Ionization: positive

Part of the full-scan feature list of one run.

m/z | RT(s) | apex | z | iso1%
453.390 | 984 | 1.4e2 | - | -
616.458 | 984 | 1.1e2 | - | -
641.516 | 984 | 9.8e1 | - | -
567.460 | 984 | 8.9e1 | - | -
365.279 | 984 | 8.7e1 | - | -
921.684 | 984 | 7.3e1 | - | -
697.578 | 984 | 6.6e1 | - | -
392.309 | 984 | 4.6e1 | - | -
627.517 | 984 | 9.5e1 | - | -
639.532 | 984 | 9.4e1 | - | -
581.475 | 984 | 9.1e1 | - | -
469.351 | 984 | 8.2e1 | - | -
409.345 | 984 | 7.4e1 | - | -
878.665 | 984 | 6.4e1 | - | -
756.612 | 984 | 6.4e1 | - | -
721.587 | 984 | 5.1e1 | - | -
399.358 | 984 | 4.5e1 | - | -
513.518 | 984 | 3.7e1 | - | -
556.447 | 985 | 1.6e2 | - | -
594.579 | 985 | 1.6e2 | - | -
509.466 | 985 | 1.5e2 | - | -
587.495 | 985 | 1.5e2 | - | -
452.394 | 985 | 1.4e2 | - | -
640.559 | 985 | 7.8e1 | - | -
583.579 | 985 | 6.5e1 | - | -
890.676 | 985 | 5.1e1 | - | -
605.537 | 985 | 1.5e2 | - | -
621.560 | 985 | 1.4e2 | - | -
601.501 | 985 | 1.4e2 | - | -
699.576 | 985 | 9.2e1 | - | -
671.548 | 985 | 9.0e1 | - | -
834.628 | 985 | 7.7e1 | - | -
663.595 | 985 | 7.6e1 | - | -
689.536 | 985 | 7.0e1 | - | -
533.369 | 985 | 7.0e1 | - | -
217.102 | 985 | 6.4e1 | - | -
551.514 | 986 | 1.6e2 | - | -
527.433 | 986 | 1.5e2 | - | -
685.539 | 986 | 1.4e2 | - | -
881.617 | 986 | 1.1e2 | 1 | 61
511.486 | 986 | 9.9e1 | - | -
462.381 | 986 | 9.8e1 | - | -
539.420 | 986 | 7.5e1 | - | -
460.359 | 986 | 7.0e1 | - | -
711.601 | 986 | 6.4e1 | - | -
569.570 | 986 | 5.5e1 | - | -
339.263 | 986 | 4.5e1 | - | -
475.386 | 986 | 1.5e2 | - | -
438.378 | 986 | 1.5e2 | - | -
501.394 | 986 | 1.4e2 | - | -
626.537 | 986 | 1.3e2 | - | -
585.486 | 986 | 1.2e2 | - | -
504.431 | 986 | 1.1e2 | - | -
483.449 | 986 | 1.1e2 | - | -
643.532 | 986 | 9.4e1 | - | -
568.465 | 986 | 8.8e1 | - | -
394.333 | 986 | 7.3e1 | - | -
713.583 | 986 | 7.0e1 | - | -
921.700 | 986 | 7.0e1 | - | -
660.482 | 986 | 5.8e1 | - | -
847.659 | 986 | 4.6e1 | - | -
608.583 | 987 | 1.4e2 | - | -
620.593 | 987 | 1.3e2 | - | -
833.633 | 987 | 1.1e2 | - | -
349.273 | 987 | 5.2e1 | - | -
420.348 | 987 | 5.0e1 | - | -
584.602 | 987 | 3.2e1 | - | -
537.498 | 987 | 1.6e2 | - | -
589.499 | 987 | 1.6e2 | - | -
546.475 | 987 | 1.4e2 | - | -
686.541 | 987 | 1.2e2 | - | -
411.353 | 987 | 1.1e2 | - | -
646.606 | 987 | 1.0e2 | - | -
567.550 | 987 | 9.7e1 | - | -
457.347 | 987 | 9.4e1 | - | -
403.293 | 987 | 7.5e1 | - | -
409.351 | 987 | 6.8e1 | - | -
664.661 | 987 | 6.7e1 | - | -
426.387 | 987 | 6.2e1 | - | -
710.581 | 987 | 6.0e1 | - | -
663.452 | 987 | 5.4e1 | - | -
383.323 | 987 | 3.4e1 | - | -
447.355 | 988 | 1.5e2 | - | -
437.370 | 988 | 1.3e2 | - | -
464.402 | 988 | 1.2e2 | - | -
837.587 | 988 | 1.1e2 | 1 | 54
544.458 | 988 | 1.1e2 | - | -
687.563 | 988 | 8.5e1 | - | -
511.390 | 988 | 7.9e1 | - | -
474.378 | 988 | 7.5e1 | - | -
368.307 | 988 | 6.4e1 | - | -
402.284 | 988 | 6.3e1 | - | -
743.602 | 988 | 5.5e1 | - | -
461.262 | 988 | 3.8e1 | - | -
597.504 | 988 | 1.5e2 | - | -
568.561 | 988 | 1.4e2 | - | -
634.594 | 988 | 1.4e2 | - | -
452.400 | 988 | 1.4e2 | - | -
613.511 | 988 | 1.3e2 | - | -
450.388 | 988 | 1.2e2 | - | -
